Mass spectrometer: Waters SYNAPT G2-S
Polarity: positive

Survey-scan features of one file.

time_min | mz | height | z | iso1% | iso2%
5.23 | 151.009 | 1.4e3 | - | - | -
5.23 | 138.990 | 8.9e2 | - | - | -
5.23 | 357.841 | 5.6e2 | - | - | -
5.23 | 166.959 | 4.5e2 | - | - | -
5.23 | 156.964 | 3.1e2 | - | - | -
5.23 | 234.862 | 2.5e2 | - | - | -
5.23 | 128.951 | 1.8e2 | - | - | -
5.29 | 114.971 | 1.4e3 | - | - | -
5.29 | 179.917 | 9.9e2 | - | - | -
5.29 | 197.916 | 5.3e2 | - | - | -
5.29 | 237.936 | 4.8e2 | - | - | -
5.29 | 138.965 | 4.8e2 | - | - | -
5.29 | 103.956 | 4.3e2 | - | - | -
5.29 | 251.906 | 4.2e2 | - | - | -
5.29 | 273.890 | 3.7e2 | - | - | -
5.29 | 285.881 | 3.3e2 | - | - | -
5.29 | 381.078 | 3.3e2 | - | - | -
5.29 | 192.920 | 2.5e2 | - | - | -
5.29 | 100.932 | 2.1e2 | - | - | -
5.29 | 172.862 | 2.0e2 | - | - | -
5.29 | 169.917 | 2.0e2 | - | - | -
5.29 | 221.162 | 1.9e2 | - | - | -
5.29 | 140.986 | 1.6e2 | - | - | -
5.29 | 186.957 | 1.6e2 | - | - | -
5.37 | 196.913 | 1.0e3 | - | - | -
5.37 | 197.908 | 3.2e2 | - | - | -
5.37 | 411.758 | 3.0e2 | - | - | -
5.37 | 348.888 | 2.5e2 | - | - | -
5.37 | 288.917 | 2.4e2 | - | - | -
5.37 | 402.807 | 2.4e2 | - | - | -
5.37 | 226.159 | 2.3e2 | - | - | -
5.37 | 215.122 | 2.3e2 | - | - | -
5.37 | 210.113 | 2.2e2 | - | - | -
5.43 | 124.956 | 5.5e2 | - | - | -
5.43 | 219.932 | 3.9e2 | - | - | -
5.43 | 282.222 | 3.9e2 | - | - | -
5.43 | 258.886 | 3.5e2 | - | - | -
5.43 | 168.917 | 3.4e2 | - | - | -
5.43 | 331.886 | 3.1e2 | - | - | -
5.43 | 185.884 | 2.9e2 | - | - | -
5.43 | 210.932 | 2.9e2 | - | - | -
5.43 | 104.009 | 1.9e2 | - | - | -
5.43 | 115.940 | 1.9e2 | - | - | -
5.43 | 292.858 | 1.5e2 | - | - | -
5.43 | 267.915 | 1.4e2 | - | - | -
5.51 | 140.996 | 3.7e2 | - | - | -
5.51 | 143.981 | 3.5e2 | - | - | -
5.51 | 201.073 | 2.4e2 | - | - | -
5.51 | 190.956 | 1.8e2 | - | - | -
5.51 | 229.861 | 1.7e2 | - | - | -
5.56 | 142.967 | 1.2e3 | - | - | -
5.56 | 222.960 | 7.1e2 | - | - | -
5.56 | 213.888 | 3.2e2 | - | - | -
5.56 | 128.971 | 2.4e2 | - | - | -
5.64 | 209.928 | 1.4e3 | - | - | -
5.64 | 214.917 | 3.2e2 | - | - | -
5.64 | 104.072 | 1.8e2 | - | - | -
5.70 | 653.328 | 1.0e3 | - | - | -
5.70 | 192.931 | 5.7e2 | - | - | -
5.70 | 235.130 | 2.5e2 | - | - | -
5.70 | 116.972 | 2.4e2 | - | - | -
5.70 | 252.896 | 1.8e2 | - | - | -
5.76 | 289.141 | 8.9e2 | - | - | -
5.76 | 648.168 | 7.4e2 | - | - | -
5.76 | 331.209 | 7.3e2 | - | - | -
5.76 | 714.525 | 6.8e2 | - | - | -
5.76 | 449.271 | 5.4e2 | - | - | -
5.76 | 241.884 | 4.5e2 | - | - | -
5.76 | 648.002 | 4.2e2 | - | - | -
5.76 | 193.131 | 3.3e2 | - | - | -
5.76 | 217.861 | 3.3e2 | - | - | -
5.76 | 127.980 | 3.1e2 | - | - | -
5.76 | 236.167 | 3.0e2 | - | - | -
5.76 | 243.121 | 2.9e2 | - | - | -
5.76 | 144.983 | 2.2e2 | - | - | -
5.84 | 725.351 | 1.8e3 | 3 | 119 | -
5.84 | 290.859 | 1.6e3 | - | - | -
5.84 | 141.984 | 1.5e3 | - | - | -
5.84 | 131.951 | 6.5e2 | - | - | -
5.84 | 267.120 | 5.8e2 | - | - | -
5.84 | 135.994 | 4.2e2 | - | - | -
5.84 | 783.401 | 4.0e2 | - | - | -
5.84 | 124.087 | 3.3e2 | - | - | -
5.84 | 195.120 | 2.0e2 | - | - | -
5.89 | 184.885 | 1.0e3 | - | - | -
5.89 | 156.891 | 8.7e2 | - | - | -
5.89 | 756.368 | 7.6e2 | - | - | -
5.89 | 199.180 | 5.6e2 | - | - | -
5.97 | 172.977 | 8.2e2 | - | - | -
5.97 | 209.940 | 6.7e2 | - | - | -
6.03 | 493.295 | 9.6e2 | - | - | -
6.03 | 171.150 | 7.3e2 | - | - | -
6.23 | 822.707 | 1.7e3 | - | - | -
6.31 | 748.985 | 1.2e3 | - | - | -
6.31 | 846.824 | 1.1e3 | - | - | -
6.37 | 848.248 | 1.3e3 | - | - | -
6.37 | 844.954 | 8.6e2 | - | - | -
6.45 | 413.266 | 2.0e3 | - | - | -
6.51 | 756.550 | 1.9e3 | - | - | -
6.51 | 315.177 | 1.5e3 | - | - | -
6.51 | 191.940 | 1.3e3 | - | - | -
6.60 | 832.584 | 1.6e3 | - | - | -
6.60 | 165.978 | 1.6e3 | - | - | -
6.60 | 233.079 | 1.2e3 | - | - | -
6.60 | 130.966 | 1.2e3 | - | - | -
6.60 | 158.961 | 1.0e3 | - | - | -
6.65 | 192.949 | 7.9e2 | - | - | -
6.71 | 848.998 | 1.1e3 | - | - | -
6.71 | 785.644 | 1.1e3 | - | - | -
6.71 | 811.615 | 8.7e2 | - | - | -
6.79 | 463.269 | 1.6e3 | - | - | -
6.79 | 748.374 | 1.1e3 | - | - | -
6.79 | 125.987 | 7.4e2 | - | - | -
6.79 | 179.065 | 6.8e2 | - | - | -
6.85 | 813.616 | 1.1e3 | - | - | -
6.85 | 194.118 | 1.1e3 | - | - | -
6.93 | 748.505 | 1.1e3 | - | - | -
6.93 | 184.886 | 1.0e3 | - | - | -
6.99 | 848.421 | 7.9e2 | - | - | -
7.13 | 587.352 | 1.1e3 | - | - | -
7.13 | 560.261 | 8.2e2 | - | - | -
7.13 | 426.318 | 7.4e2 | - | - | -
7.19 | 543.320 | 1.3e3 | - | - | -
7.19 | 786.656 | 1.1e3 | - | - | -
7.19 | 812.596 | 8.6e2 | - | - | -
7.27 | 715.210 | 1.1e3 | - | - | -
7.27 | 833.583 | 8.7e2 | - | - | -
7.27 | 159.117 | 6.1e2 | - | - | -
7.27 | 539.283 | 5.4e2 | - | - | -
7.33 | 725.461 | 2.0e3 | - | - | -
7.33 | 259.094 | 1.6e3 | - | - | -
7.33 | 506.359 | 1.2e3 | - | - | -
7.33 | 458.900 | 5.6e2 | - | - | -
7.33 | 239.089 | 5.0e2 | - | - | -
7.33 | 103.956 | 4.8e2 | - | - | -
7.33 | 273.168 | 4.2e2 | - | - | -
7.41 | 117.960 | 1.4e3 | - | - | -
7.41 | 809.650 | 7.5e2 | - | - | -
7.41 | 812.672 | 7.5e2 | - | - | -
7.41 | 185.115 | 7.3e2 | - | - | -
7.41 | 165.991 | 6.8e2 | - | - | -
7.41 | 220.112 | 4.8e2 | - | - | -
7.41 | 156.890 | 4.6e2 | - | - | -
7.47 | 480.277 | 1.7e3 | 1 | 43 | -
7.47 | 249.147 | 8.7e2 | - | - | -
7.47 | 689.916 | 6.1e2 | - | - | -
7.47 | 413.310 | 5.7e2 | - | - | -
7.55 | 538.278 | 1.6e3 | - | - | -
7.55 | 703.573 | 1.3e3 | - | - | -
7.55 | 498.288 | 1.1e3 | - | - | -
7.55 | 215.124 | 1.0e3 | - | - | -
7.55 | 399.768 | 8.4e2 | - | - | -
7.55 | 697.428 | 6.7e2 | - | - | -
7.55 | 215.890 | 6.4e2 | - | - | -
7.55 | 565.330 | 5.9e2 | - | - | -
7.55 | 273.146 | 5.5e2 | - | - | -
7.55 | 321.210 | 5.1e2 | - | - | -
7.61 | 442.594 | 1.3e3 | - | - | -
7.61 | 102.955 | 6.6e2 | - | - | -
7.76 | 801.681 | 1.3e3 | - | - | -
7.81 | 100.510 | 7.8e2 | - | - | -
7.81 | 231.138 | 7.7e2 | - | - | -
7.81 | 799.668 | 6.3e2 | - | - | -
7.81 | 763.591 | 5.3e2 | - | - | -
7.81 | 836.668 | 5.0e2 | - | - | -
7.90 | 616.362 | 1.4e3 | - | - | -
7.90 | 627.910 | 1.4e3 | - | - | -
7.90 | 333.204 | 1.1e3 | - | - | -
7.90 | 750.540 | 9.0e2 | - | - | -
7.96 | 759.571 | 1.2e3 | - | - | -
7.96 | 217.105 | 1.2e3 | - | - | -
8.04 | 725.947 | 1.8e3 | - | - | -
8.24 | 734.567 | 1.9e3 | - | - | -
8.24 | 170.097 | 1.5e3 | - | - | -
9.89 | 810.920 | 2.0e3 | - | - | -
10.04 | 769.556 | 1.8e3 | - | - | -
10.04 | 844.749 | 1.8e3 | - | - | -
10.10 | 757.500 | 1.9e3 | - | - | -
10.10 | 783.015 | 1.8e3 | - | - | -
10.10 | 830.338 | 1.5e3 | - | - | -
10.16 | 792.709 | 1.9e3 | - | - | -
10.44 | 802.113 | 1.9e3 | - | - | -
10.52 | 808.708 | 1.9e3 | - | - | -
10.58 | 652.408 | 1.9e3 | - | - | -
10.58 | 791.920 | 1.9e3 | - | - | -
10.58 | 719.660 | 1.8e3 | - | - | -
10.73 | 736.876 | 1.8e3 | - | - | -
10.79 | 741.656 | 2.0e3 | - | - | -
10.93 | 798.710 | 1.9e3 | - | - | -
10.93 | 794.323 | 1.8e3 | - | - | -
10.93 | 751.085 | 1.7e3 | - | - | -
11.01 | 728.271 | 2.0e3 | - | - | -
11.01 | 790.896 | 1.9e3 | - | - | -
11.01 | 788.715 | 1.9e3 | - | - | -
11.01 | 740.865 | 1.9e3 | - | - | -
11.01 | 800.320 | 1.9e3 | - | - | -
11.01 | 703.463 | 1.9e3 | - | - | -
11.01 | 781.999 | 1.8e3 | - | - | -
11.01 | 840.524 | 1.8e3 | - | - | -
11.01 | 793.001 | 1.6e3 | - | - | -
